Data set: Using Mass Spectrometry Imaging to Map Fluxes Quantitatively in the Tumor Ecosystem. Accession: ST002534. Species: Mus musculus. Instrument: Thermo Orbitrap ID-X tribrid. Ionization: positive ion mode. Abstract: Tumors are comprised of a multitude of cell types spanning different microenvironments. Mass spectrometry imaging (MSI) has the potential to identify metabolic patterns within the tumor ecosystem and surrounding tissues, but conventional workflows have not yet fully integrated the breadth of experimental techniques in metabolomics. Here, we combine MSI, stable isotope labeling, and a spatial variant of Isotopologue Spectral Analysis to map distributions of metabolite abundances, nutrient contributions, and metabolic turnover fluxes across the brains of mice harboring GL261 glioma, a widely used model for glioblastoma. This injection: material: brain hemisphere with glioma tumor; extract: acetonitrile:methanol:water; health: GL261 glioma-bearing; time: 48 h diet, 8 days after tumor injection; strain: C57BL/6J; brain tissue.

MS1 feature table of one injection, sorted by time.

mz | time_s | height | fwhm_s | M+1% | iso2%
102.128 | 35 | 4.3e4 | 8 | - | -
122.095 | 35 | 2.4e4 | 9 | - | -
130.159 | 35 | 2.2e4 | 9 | - | -
136.062 | 35 | 1.8e4 | 9 | - | -
92.033 | 35 | 9.3e3 | 8 | - | -
123.964 | 35 | 7.9e3 | 8 | - | -
118.123 | 35 | 5.1e3 | 8 | - | -
116.071 | 35 | 4.7e3 | 8 | - | -
171.113 | 37 | 6.0e4 | 8 | - | -
239.139 | 37 | 5.4e4 | 8 | - | -
194.085 | 37 | 3.1e4 | 9 | - | -
79.041 | 37 | 3.1e4 | 8 | - | -
127.073 | 37 | 2.6e4 | 8 | - | -
190.107 | 37 | 2.0e4 | 8 | - | -
138.091 | 37 | 1.8e4 | 8 | - | -
203.086 | 37 | 1.3e4 | 9 | - | -
202.180 | 37 | 1.3e4 | 9 | - | -
268.104 | 37 | 1.2e4 | 9 | - | -
666.586 | 37 | 1.2e4 | 7 | - | -
88.112 | 37 | 1.1e4 | 8 | - | -
116.143 | 37 | 9.8e3 | 8 | - | -
691.598 | 37 | 8.6e3 | 8 | - | -
105.044 | 37 | 8.1e3 | 9 | - | -
133.063 | 37 | 8.1e3 | 7 | - | -
90.021 | 37 | 6.9e3 | 8 | - | -
199.180 | 37 | 5.8e3 | 8 | - | -
226.180 | 37 | 4.9e3 | 8 | - | -
80.024 | 37 | 4.2e3 | 8 | - | -
75.010 | 37 | 3.6e3 | 8 | - | -
304.300 | 39 | 1.3e4 | 9 | - | -
550.628 | 39 | 1.3e4 | 7 | - | -
492.324 | 40 | 8.5e4 | 7 | - | -
842.564 | 40 | 8.0e4 | 7 | 59 | 46
812.544 | 40 | 7.5e4 | 9 | 74 | -
884.544 | 40 | 6.7e4 | 7 | 61 | 47
627.535 | 40 | 4.3e4 | 7 | - | -
889.562 | 40 | 2.1e4 | 7 | - | -
132.056 | 40 | 9.9e3 | 7 | - | -
82.048 | 40 | 5.9e3 | 9 | - | -
788.544 | 42 | 8.2e4 | 9 | - | -
